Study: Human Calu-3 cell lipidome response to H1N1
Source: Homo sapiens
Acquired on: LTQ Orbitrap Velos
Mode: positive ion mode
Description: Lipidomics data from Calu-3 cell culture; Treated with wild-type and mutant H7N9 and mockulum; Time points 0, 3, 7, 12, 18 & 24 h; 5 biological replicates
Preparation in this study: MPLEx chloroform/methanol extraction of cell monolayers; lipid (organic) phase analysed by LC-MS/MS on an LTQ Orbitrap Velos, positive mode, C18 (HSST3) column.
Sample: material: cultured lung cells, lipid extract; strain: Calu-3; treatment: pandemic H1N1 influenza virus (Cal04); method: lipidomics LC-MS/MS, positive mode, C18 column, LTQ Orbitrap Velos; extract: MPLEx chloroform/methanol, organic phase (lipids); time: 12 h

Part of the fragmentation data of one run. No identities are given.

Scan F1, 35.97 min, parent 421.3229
127.1659 : 18, 128.0942 : 24, 142.1807 : 14, 149.0547 : 15, 151.0376 : 9,
155.0732 : 13, 261.0135 : 10, 262.1973 : 16, 263.1237 : 9, 267.3189 : 5,
271.2673 : 8, 275.1922 : 27, 276.1298 : 57, 277.1707 : 82, 287.1414 : 6,
290.0151 : 25, 291.0721 : 29, 294.3441 : 16, 295.2513 : 34, 298.1971 : 6,
305.2446 : 5, 308.1005 : 7, 309.0757 : 6, 315.1685 : 8, 336.9191 : 6,
339.3456 : 7, 361.1794 : 25, 363.1934 : 7, 365.3246 : 12, 377.2349 : 10,
379.3064 : 7, 385.2137 : 7, 386.2374 : 6, 391.1963 : 11, 403.3766 : 100,
404.3795 : 30

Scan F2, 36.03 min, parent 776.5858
184.0071 : 100, 185.0394 : 3, 186.0378 : 4, 214.0865 : 4, 339.2891 : 3,
364.1794 : 3, 576.4224 : 4, 586.2816 : 3, 591.2788 : 6, 591.9610 : 11,
601.3062 : 5, 617.3562 : 7, 618.6953 : 3, 630.7496 : 3, 635.5270 : 4,
643.3457 : 5, 678.5533 : 5, 689.6168 : 3, 691.1908 : 4, 695.4502 : 6,
717.6213 : 17, 721.5494 : 3, 728.6334 : 4, 741.0271 : 4, 744.5363 : 5,
758.7460 : 62, 759.5718 : 7

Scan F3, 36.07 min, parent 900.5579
104.0886 : 6, 111.9631 : 6, 121.1052 : 5, 139.9218 : 6, 184.0732 : 100,
206.9712 : 6, 243.2065 : 7, 286.9890 : 16, 317.1159 : 6, 405.9832 : 6,
483.1429 : 5, 751.0457 : 7, 787.4032 : 6, 815.4743 : 22, 888.4096 : 8,
894.4706 : 6

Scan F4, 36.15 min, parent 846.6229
264.2776 : 13, 265.3084 : 7, 459.2486 : 5, 492.0691 : 10, 502.5070 : 6,
503.5921 : 10, 504.5547 : 20, 505.6774 : 7, 510.2613 : 5, 520.5842 : 8,
522.5847 : 17, 537.5981 : 5, 562.5492 : 8, 586.8069 : 6, 605.6042 : 8,
628.3495 : 6, 660.1306 : 8, 661.7487 : 100, 689.3500 : 7, 695.3734 : 9,
706.0167 : 5, 711.3623 : 5, 717.9601 : 5, 724.5513 : 7, 741.7827 : 5,
742.8057 : 11, 748.4976 : 14, 759.5398 : 15, 761.7867 : 8, 786.7455 : 37,
787.5259 : 73, 788.2817 : 5, 802.5298 : 8, 803.5773 : 14, 810.5480 : 24,
828.6879 : 30

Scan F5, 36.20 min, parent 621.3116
241.1392 : 5, 271.1459 : 8, 335.1418 : 11, 433.1182 : 9, 453.1547 : 3,
509.1649 : 27, 565.2336 : 100, 621.3164 : 74

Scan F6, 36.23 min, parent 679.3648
172.0396 : 9, 184.0008 : 6, 185.0997 : 10, 192.2304 : 7, 213.0318 : 8,
282.0206 : 11, 321.3475 : 17, 323.2194 : 8, 399.2821 : 10, 420.1213 : 15,
429.1893 : 6, 450.1765 : 11, 482.3406 : 11, 491.4565 : 23, 501.2310 : 6,
511.5438 : 15, 518.0082 : 12, 549.8045 : 7, 559.0724 : 14, 560.2374 : 11,
561.3417 : 27, 572.9315 : 9, 593.1317 : 22, 594.1536 : 25, 595.4509 : 8,
616.8946 : 11, 618.7969 : 25, 620.2213 : 10, 623.4606 : 22, 636.2394 : 6,
643.4231 : 17, 649.3674 : 19, 660.4302 : 23, 661.5412 : 100, 662.4836 : 57,
669.6081 : 10

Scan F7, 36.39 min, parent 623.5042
173.0434 : 3, 184.1306 : 4, 185.1376 : 3, 201.0697 : 4, 241.2577 : 10,
242.2526 : 4, 255.1137 : 5, 269.2018 : 9, 273.1597 : 8, 321.2929 : 4,
336.1505 : 5, 337.3058 : 62, 339.2982 : 100, 343.3493 : 5, 347.3368 : 4,
361.2904 : 5, 367.4301 : 4, 377.1335 : 4, 391.2978 : 3, 433.2448 : 7,
434.2665 : 11, 435.1074 : 5, 477.5656 : 4, 510.2830 : 5, 511.1722 : 14,
525.3246 : 4, 531.5326 : 5, 549.3950 : 5, 563.2621 : 4, 564.1266 : 3,
565.1970 : 4, 566.4744 : 11, 567.3123 : 50, 587.5152 : 3, 605.2548 : 5,
606.1672 : 7

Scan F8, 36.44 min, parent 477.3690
168.9330 : 5, 184.1893 : 5, 221.1631 : 11, 239.2430 : 8, 241.0150 : 6,
266.1825 : 6, 268.0993 : 5, 280.1836 : 6, 281.0980 : 9, 310.2876 : 6,
319.0822 : 5, 321.3495 : 4, 331.1984 : 5, 349.2547 : 9, 356.2521 : 6,
365.2330 : 11, 379.3555 : 7, 387.2899 : 7, 391.8297 : 9, 393.2848 : 9,
402.3654 : 5, 403.0412 : 5, 407.4762 : 7, 416.8747 : 17, 417.9836 : 14,
419.2964 : 20, 421.3445 : 6, 432.7290 : 19, 433.4313 : 5, 435.2446 : 6,
436.4573 : 5, 450.9836 : 4, 459.3853 : 100, 460.2854 : 53, 462.7033 : 10,
464.2668 : 5

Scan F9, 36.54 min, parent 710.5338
155.0005 : 5, 161.0995 : 4, 183.9632 : 100, 227.1569 : 6, 265.1929 : 7,
275.2193 : 6, 303.3503 : 4, 373.2941 : 5, 527.6322 : 3, 564.5623 : 5,
575.6941 : 11, 595.8804 : 7, 603.9694 : 4, 619.9714 : 5, 624.8300 : 7,
628.4697 : 5, 652.1530 : 5, 655.3907 : 4, 664.9169 : 4, 682.0751 : 11,
683.3782 : 12, 692.6227 : 7, 693.4548 : 6

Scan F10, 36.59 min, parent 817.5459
104.0036 : 4, 149.9787 : 4, 155.1458 : 4, 161.9355 : 4, 184.0730 : 100,
185.0773 : 12, 192.8609 : 4, 195.0029 : 14, 231.0412 : 4, 265.2689 : 4,
273.7893 : 4, 283.0219 : 5, 303.1431 : 5, 369.2167 : 5, 380.2484 : 9,
409.3962 : 4, 433.2315 : 9, 490.6884 : 4, 505.2326 : 12, 546.4597 : 4,
598.5721 : 5

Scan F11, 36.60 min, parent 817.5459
184.0625 : 23, 283.0893 : 10, 431.3938 : 8, 432.2409 : 9, 433.2680 : 53,
448.3692 : 8, 480.3493 : 8, 496.2236 : 16, 505.2534 : 100, 506.2044 : 9,
507.3843 : 8, 604.4385 : 6, 623.3571 : 17, 630.4091 : 16, 632.4816 : 27,
633.5156 : 7, 645.5491 : 51, 655.4523 : 8, 659.5687 : 8, 672.5315 : 7,
673.6626 : 8, 684.3470 : 8, 688.4817 : 19, 719.6592 : 22, 732.6229 : 30,
753.9292 : 8, 756.2084 : 7, 757.1606 : 8, 758.7483 : 27, 761.3870 : 8,
772.2662 : 8, 781.3441 : 25, 787.3040 : 14, 789.5604 : 10, 799.3994 : 45,
800.3983 : 11

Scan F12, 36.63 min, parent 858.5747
184.0749 : 100, 476.5189 : 5, 478.4209 : 10, 502.0932 : 5, 503.2806 : 22,
508.3889 : 7, 535.2684 : 6, 568.6992 : 9, 576.4004 : 12, 596.3885 : 7,
604.7874 : 7, 648.5341 : 6, 657.0425 : 7, 671.5636 : 7, 673.6583 : 41,
675.7063 : 8, 686.9498 : 5, 709.1210 : 5, 710.3195 : 6, 756.6989 : 7,
758.4491 : 11, 764.2723 : 6, 771.5977 : 54, 773.5911 : 15, 775.9830 : 6,
784.8505 : 9, 785.6646 : 5, 788.9149 : 8, 798.5664 : 9, 799.5398 : 17,
800.4969 : 8, 814.4757 : 7, 828.7019 : 8, 831.5564 : 5, 840.5891 : 48,
841.5635 : 15

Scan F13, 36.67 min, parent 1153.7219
598.1970 : 61, 605.2282 : 30, 630.9387 : 33, 751.0822 : 30, 776.8477 : 14,
786.5330 : 65, 791.5659 : 51, 794.4196 : 48, 807.1936 : 26, 813.9489 : 39,
824.3649 : 54, 865.7926 : 71, 882.8331 : 15, 920.3428 : 52, 941.6642 : 9,
943.7997 : 85, 1014.9736 : 15, 1030.1327 : 38, 1046.6678 : 62, 1053.5723 : 37,
1067.5741 : 26, 1068.4818 : 53, 1079.6738 : 79, 1092.6321 : 26, 1093.7981 : 33,
1099.4535 : 91, 1111.5735 : 50, 1117.4397 : 22, 1135.8636 : 96, 1136.6626 : 81,
1141.4072 : 28, 1142.3248 : 27, 1145.2494 : 100

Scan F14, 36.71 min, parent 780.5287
146.9814 : 11, 184.0730 : 100, 597.4861 : 12, 720.4025 : 4, 721.4767 : 3

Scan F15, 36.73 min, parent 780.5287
184.0327 : 18, 257.0295 : 3, 322.1072 : 4, 349.1360 : 5, 373.2173 : 5,
437.3151 : 3, 510.3694 : 3, 554.4420 : 3, 555.6472 : 3, 562.3259 : 21,
590.4789 : 3, 595.3821 : 3, 597.5232 : 17, 612.3634 : 3, 639.4982 : 6,
653.4645 : 4, 669.9946 : 5, 682.5530 : 11, 684.3885 : 4, 692.5635 : 3,
696.3380 : 8, 720.1975 : 27, 721.5204 : 100, 722.6338 : 7, 723.6627 : 8,
724.4149 : 5, 736.1759 : 4, 738.4716 : 4, 752.4459 : 5, 762.7174 : 4,
770.7574 : 4

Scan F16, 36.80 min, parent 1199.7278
336.1889 : 12, 639.0414 : 7, 663.4598 : 13, 673.3340 : 6, 677.9968 : 4,
696.3485 : 5, 797.1855 : 6, 829.6074 : 10, 842.6924 : 6, 843.5526 : 21,
848.3888 : 10, 860.6803 : 33, 865.5988 : 64, 923.2346 : 18, 927.6445 : 14,
943.1956 : 7, 979.6978 : 4, 981.6062 : 11, 1052.3981 : 4, 1071.0088 : 11,
1079.3892 : 3, 1101.5564 : 13, 1106.1521 : 25, 1114.8403 : 18, 1119.4990 : 56,
1125.0812 : 14, 1146.6877 : 5, 1152.8386 : 17, 1155.1292 : 9, 1156.4077 : 32,
1163.3984 : 7, 1167.1542 : 3, 1168.4590 : 19, 1181.7349 : 100, 1189.1539 : 3

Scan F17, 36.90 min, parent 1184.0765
454.7736 : 6, 542.7231 : 4, 566.0902 : 7, 578.5143 : 5, 603.0858 : 19,
673.5908 : 8, 675.1937 : 22, 698.9009 : 6, 703.0389 : 41, 799.7045 : 24,
818.4683 : 11, 824.7145 : 25, 839.8718 : 17, 845.8807 : 5, 877.3802 : 9,
900.3135 : 8, 926.3811 : 10, 935.6195 : 5, 977.8730 : 7, 979.7941 : 7,
980.5509 : 16, 996.1027 : 18, 998.3771 : 10, 1000.5530 : 6, 1073.6405 : 10,
1076.7157 : 19, 1110.3246 : 10, 1136.7622 : 34, 1138.7262 : 7, 1148.4191 : 15,
1152.4437 : 10, 1166.3248 : 100, 1167.3263 : 55, 1168.5542 : 15, 1178.0781 : 8,
1179.7400 : 6

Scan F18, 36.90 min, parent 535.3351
367.1458 : 18, 423.2084 : 100, 479.2704 : 15

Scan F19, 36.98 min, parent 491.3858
165.1782 : 6, 195.1272 : 4, 211.1413 : 6, 249.1931 : 5, 253.2817 : 4,
291.1854 : 4, 301.3583 : 5, 322.1185 : 4, 327.1045 : 5, 341.0852 : 7,
345.0106 : 5, 349.1807 : 9, 361.2681 : 8, 387.2421 : 7, 400.7626 : 13,
403.1206 : 18, 406.0174 : 4, 406.9389 : 6, 413.4313 : 12, 415.3884 : 12,
417.5112 : 7, 420.7812 : 5, 431.0800 : 32, 432.1638 : 14, 433.3621 : 27,
434.3991 : 6, 435.3566 : 26, 445.3996 : 9, 447.2555 : 19, 449.3501 : 7,
455.1899 : 12, 473.3539 : 100, 474.3668 : 26, 481.6936 : 5, 482.8002 : 14,
483.7375 : 12

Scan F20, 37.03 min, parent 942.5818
397.1118 : 11, 470.3652 : 12, 532.3952 : 12, 585.2839 : 12, 586.1812 : 18,
605.8431 : 11, 634.4092 : 11, 636.3302 : 17, 642.2758 : 12, 659.6952 : 12,
661.4464 : 10, 679.6804 : 20, 695.5164 : 14, 744.7843 : 20, 770.6813 : 20,
780.5647 : 27, 781.5447 : 17, 797.6976 : 12, 821.8999 : 16, 824.4863 : 32,
840.6887 : 18, 845.1628 : 24, 855.4818 : 14, 857.4626 : 65, 877.2877 : 11,
882.8163 : 23, 883.6346 : 10, 898.2812 : 10, 899.7269 : 27, 901.6487 : 18,
905.5575 : 16, 906.3771 : 18, 915.4692 : 10, 924.1331 : 13, 924.9084 : 100,
925.7915 : 31

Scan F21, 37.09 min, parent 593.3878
163.0319 : 47, 195.0703 : 7, 309.2522 : 9, 323.3809 : 10, 327.1645 : 10,
371.0796 : 60, 372.0352 : 8, 378.3019 : 8, 381.3000 : 12, 393.3647 : 7,
399.2812 : 15, 441.6953 : 11, 447.6736 : 7, 451.8535 : 16, 477.2611 : 7,
489.0602 : 12, 490.0955 : 7, 500.3726 : 7, 506.4817 : 19, 509.0067 : 8,
532.3015 : 10, 533.2587 : 42, 534.0013 : 12, 535.3286 : 35, 547.6852 : 11,
549.3245 : 13, 551.0337 : 15, 557.7004 : 11, 558.5590 : 13, 562.9896 : 7,
574.6091 : 23, 575.5373 : 100, 576.4496 : 40, 577.1980 : 7, 584.2808 : 10,
585.0550 : 34

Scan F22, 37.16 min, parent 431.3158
98.9843 : 100, 208.9530 : 44, 210.9501 : 21, 311.2578 : 5, 318.9225 : 3,
320.9193 : 9

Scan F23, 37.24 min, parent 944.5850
362.9171 : 6, 529.3880 : 6, 542.3608 : 49, 588.1191 : 96, 589.2970 : 10,
607.2229 : 10, 630.8762 : 9, 662.2012 : 6, 680.5872 : 6, 681.4325 : 6,
684.6230 : 18, 685.8660 : 6, 702.5593 : 9, 750.4740 : 8, 754.4904 : 6,
774.9260 : 8, 782.6243 : 18, 783.4677 : 7, 792.6088 : 15, 824.5355 : 100,
825.4956 : 14, 833.6361 : 10, 858.4750 : 12, 859.5797 : 19, 865.8936 : 5,
880.9635 : 6, 881.8074 : 14, 888.5875 : 8, 901.1331 : 7, 901.8875 : 11,
908.5151 : 9, 917.5690 : 9, 925.7325 : 19, 926.6040 : 30, 927.7395 : 19,
930.3193 : 8

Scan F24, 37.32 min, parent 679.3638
125.0004 : 4, 138.0021 : 3, 184.0730 : 100, 185.0769 : 31, 186.0775 : 18,
195.9515 : 3, 588.5048 : 3

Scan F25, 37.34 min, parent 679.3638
184.0312 : 21, 185.1136 : 20, 185.9343 : 9, 221.1565 : 7, 237.2074 : 4,
292.1222 : 22, 310.0135 : 13, 311.0823 : 5, 388.0878 : 5, 401.3103 : 10,
423.3803 : 15, 449.3026 : 6, 463.3791 : 10, 505.4744 : 8, 509.5527 : 17,
518.4661 : 24, 533.6171 : 18, 549.2125 : 9, 560.7358 : 7, 591.4692 : 10,
592.9611 : 13, 593.6611 : 13, 597.5790 : 11, 603.2903 : 26, 619.4241 : 9,
621.1205 : 6, 623.2847 : 14, 635.7247 : 7, 643.5731 : 10, 657.3850 : 20,
660.2170 : 17, 661.2641 : 100, 662.4014 : 7, 666.9645 : 11, 669.8456 : 21,
675.5375 : 5

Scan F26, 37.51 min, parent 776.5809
183.9526 : 100, 591.6583 : 7, 695.5419 : 4, 716.5659 : 3, 758.5129 : 38,
761.6736 : 3

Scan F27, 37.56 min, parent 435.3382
98.9843 : 100, 208.9529 : 3, 210.9500 : 13, 212.9465 : 4, 435.3440 : 6

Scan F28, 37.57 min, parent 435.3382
127.0707 : 5, 128.0780 : 5, 141.0820 : 9, 142.1711 : 6, 210.9656 : 8,
212.9518 : 4, 275.2401 : 4, 276.1173 : 5, 277.0865 : 9, 290.1371 : 7,
291.1776 : 6, 294.0959 : 7, 295.2337 : 11, 308.2443 : 5, 309.2164 : 5,
320.8889 : 40, 321.9847 : 4, 322.8707 : 100, 323.9555 : 11, 324.8668 : 38,
375.2307 : 3, 417.3412 : 11

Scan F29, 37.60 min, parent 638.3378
195.0077 : 4, 264.0755 : 9, 283.1129 : 4, 309.3509 : 5, 353.3568 : 3,
439.4190 : 7, 496.4516 : 4, 503.1201 : 4, 514.4901 : 7, 515.5692 : 6,
540.1823 : 3, 541.9913 : 4, 552.8586 : 10, 566.0387 : 6, 572.6964 : 3,
579.5615 : 4, 581.1904 : 18, 582.1891 : 100, 593.0522 : 4, 595.0678 : 3,
596.8917 : 6, 603.4900 : 4, 606.5721 : 3, 620.4860 : 22, 621.2694 : 4

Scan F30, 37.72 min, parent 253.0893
95.0857 : 7, 97.1015 : 4, 98.9841 : 5, 106.8853 : 3, 108.9267 : 44,
116.9684 : 29, 126.9375 : 14, 129.8897 : 3, 132.9632 : 23, 136.9480 : 3,
150.9557 : 10, 150.9728 : 6, 168.9840 : 100, 169.9154 : 3, 180.1865 : 3,
193.0026 : 15, 195.0359 : 28, 197.1197 : 4, 211.0295 : 15, 213.1859 : 4,
229.9235 : 28, 235.1671 : 8, 235.2049 : 8, 239.9171 : 5

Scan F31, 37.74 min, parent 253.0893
139.1383 : 7, 143.1417 : 3, 153.1292 : 7, 156.0723 : 4, 157.1651 : 3,
165.2100 : 4, 169.1333 : 11, 174.9908 : 14, 177.0315 : 5, 181.0075 : 5,
193.0494 : 39, 195.0273 : 39, 195.9121 : 6, 197.1680 : 6, 207.1869 : 9,
209.0928 : 5, 210.9786 : 80, 217.1288 : 12, 221.0899 : 3, 235.2023 : 100,
236.0580 : 5

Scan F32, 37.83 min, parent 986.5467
286.9805 : 1, 449.0337 : 1, 467.0454 : 1, 722.5529 : 10, 723.5576 : 3,
866.5959 : 6, 867.5993 : 3, 906.5803 : 1, 986.5447 : 100

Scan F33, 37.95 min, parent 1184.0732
482.8586 : 17, 498.3594 : 18, 547.4469 : 25, 562.3774 : 28, 603.1615 : 65,
615.0312 : 11, 658.6267 : 32, 702.9068 : 61, 732.5874 : 50, 791.5028 : 20,
828.1354 : 16, 829.2161 : 12, 835.8351 : 19, 845.3933 : 45, 855.3809 : 28,
865.8560 : 9, 870.6135 : 51, 893.8005 : 15, 904.3099 : 28, 920.3939 : 30,
941.5358 : 13, 980.5717 : 34, 1002.4869 : 21, 1030.4882 : 27, 1042.8231 : 57,
1053.5802 : 25, 1064.5667 : 21, 1093.2540 : 17, 1099.3218 : 14, 1104.4686 : 29,
1145.7366 : 11, 1155.1056 : 10, 1158.3157 : 16, 1165.9785 : 100, 1166.9221 : 57,
1169.6707 : 19

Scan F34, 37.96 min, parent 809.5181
146.9817 : 19, 175.1596 : 4, 182.1667 : 3, 184.0731 : 100, 185.0765 : 10,
221.0982 : 5, 349.6652 : 5, 473.3703 : 4, 544.6760 : 4, 565.7888 : 4,
626.5203 : 12, 650.1302 : 5, 670.8225 : 5

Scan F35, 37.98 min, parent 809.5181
372.1575 : 5, 399.2075 : 3, 461.3406 : 3, 465.3316 : 4, 471.2422 : 3,
497.3542 : 5, 523.3702 : 6, 563.4070 : 4, 590.2682 : 4, 591.4137 : 5,
599.4313 : 4, 605.8341 : 3, 619.3505 : 4, 624.5693 : 5, 626.6573 : 6,
663.2826 : 3, 668.5996 : 5, 697.4363 : 3, 703.6368 : 6, 708.7037 : 3,
711.6113 : 2, 713.5516 : 3, 715.2911 : 3, 719.6313 : 4, 721.4752 : 3,
724.4730 : 5, 735.4940 : 4, 749.5779 : 7, 750.6266 : 57, 766.4980 : 3,
773.2194 : 3, 777.2517 : 3, 791.5214 : 15, 792.3553 : 7, 800.5630 : 3,
809.5090 : 100

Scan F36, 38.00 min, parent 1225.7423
414.8577 : 9, 482.0995 : 17, 497.3549 : 17, 571.8671 : 7, 696.0482 : 15,
700.3085 : 8, 791.5087 : 39, 821.1311 : 30, 823.6062 : 31, 853.5886 : 20,
905.5552 : 24, 913.4502 : 40, 935.3767 : 21, 941.3912 : 7, 969.9150 : 54,
999.4420 : 32, 1022.6017 : 11, 1033.9249 : 33, 1045.7032 : 9, 1051.8151 : 33,
1091.5371 : 12, 1100.3043 : 48, 1101.5938 : 28, 1125.0615 : 19, 1140.3729 : 24,
1167.8365 : 36, 1181.4680 : 19, 1183.3984 : 40, 1187.8754 : 9, 1189.2448 : 7,
1190.8151 : 13, 1195.3573 : 9, 1207.6510 : 100, 1208.4462 : 78, 1211.5421 : 13,
1214.5488 : 15

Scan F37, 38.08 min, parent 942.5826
303.1965 : 23, 313.3185 : 21, 317.8893 : 17, 485.1991 : 43, 519.3528 : 17,
530.4782 : 29, 575.8474 : 27, 608.3369 : 33, 620.4265 : 18, 625.6571 : 30,
660.0397 : 24, 669.4310 : 17, 677.9786 : 26, 679.5011 : 25, 710.6727 : 18,
743.6340 : 29, 745.6877 : 16, 756.5547 : 20, 780.6880 : 27, 781.6714 : 49,
799.6627 : 25, 805.8079 : 18, 808.5540 : 16, 823.5204 : 19, 852.0144 : 17,
855.6738 : 81, 857.5591 : 79, 858.5481 : 31, 879.6025 : 18, 883.6125 : 34,
884.6263 : 23, 907.6770 : 19, 913.9730 : 20, 915.3927 : 58, 924.6665 : 100,
925.6963 : 41

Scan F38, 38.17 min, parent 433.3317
85.1140 : 25, 99.0675 : 11, 127.0610 : 77, 141.0360 : 84, 149.0039 : 4,
210.9602 : 5, 273.9904 : 4, 275.0877 : 93, 289.1375 : 100, 293.2071 : 50,
307.1778 : 34, 318.9114 : 4, 320.9039 : 56, 322.1250 : 4, 322.9348 : 25

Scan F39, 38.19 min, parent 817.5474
184.0647 : 1, 437.2762 : 1, 461.2454 : 14, 462.2014 : 2, 463.2393 : 13,
464.2234 : 2, 479.2701 : 1, 481.1378 : 1, 487.4800 : 1, 576.4032 : 1,
599.4895 : 1, 632.5386 : 1, 645.6124 : 2, 758.6598 : 1, 799.5653 : 1,
800.5922 : 1, 817.5535 : 100

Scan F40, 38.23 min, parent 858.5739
184.0199 : 100, 283.1350 : 13, 305.8186 : 9, 460.0420 : 10, 501.2179 : 33,
502.2308 : 12, 503.1942 : 23, 504.3310 : 74, 516.5944 : 10, 520.2882 : 13,
521.1849 : 54, 523.4658 : 19, 525.3311 : 12, 573.8002 : 13, 598.5359 : 12,
618.5593 : 18, 623.5662 : 17, 628.5710 : 12, 651.6703 : 12, 665.0676 : 9,
673.7140 : 17, 711.5051 : 13, 738.4934 : 24, 760.6744 : 12, 771.6260 : 35,
774.0487 : 24, 784.4744 : 16, 798.6483 : 31, 799.5074 : 55, 802.4347 : 15,
828.0889 : 11, 830.7312 : 13, 839.3407 : 28, 840.4038 : 62, 841.4569 : 45,
845.7321 : 10
